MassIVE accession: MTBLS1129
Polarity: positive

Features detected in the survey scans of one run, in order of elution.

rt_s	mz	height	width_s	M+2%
180	436.913	6.8e3	2	-
180	702.700	6.2e3	2	-
180	654.866	6.0e3	2	-
181	616.663	6.5e3	2	-
181	198.942	1.7e4	2	-
181	188.919	1.2e4	2	-
181	194.153	1.1e4	115	-
181	231.907	8.2e3	11	-
181	273.955	7.0e3	30	-
181	280.094	5.0e3	2	-
181	229.143	4.8e3	4	-
181	563.539	6.1e3	2	-
181	563.286	5.4e3	2	-
181	556.326	4.9e3	2	-
182	652.359	6.5e3	3	-
182	456.676	5.8e3	1	-
182	541.284	5.4e3	2	-
182	523.246	4.8e3	2	-
182	783.852	3.1e4	2	-
182	608.384	1.6e4	2	-
182	535.553	1.4e4	2	-
182	613.337	9.0e3	2	-
182	522.904	5.1e3	2	-
182	553.948	1.6e4	2	-
182	274.134	5.4e3	3	-
183	167.011	1.1e4	3	-
183	239.966	6.7e3	10	-
183	646.845	7.6e3	2	-
184	520.271	4.8e4	2	-
184	779.896	1.4e4	2	-
184	532.917	8.3e3	2	-
184	399.940	7.8e3	2	-
184	400.195	7.1e3	3	-
184	540.040	8.6e3	2	-
184	539.788	7.2e3	3	-
184	861.130	5.0e3	2	-
184	861.387	4.9e3	3	-
184	258.215	4.1e4	3	-
184	515.420	2.4e4	2	-
184	689.110	6.9e3	2	-
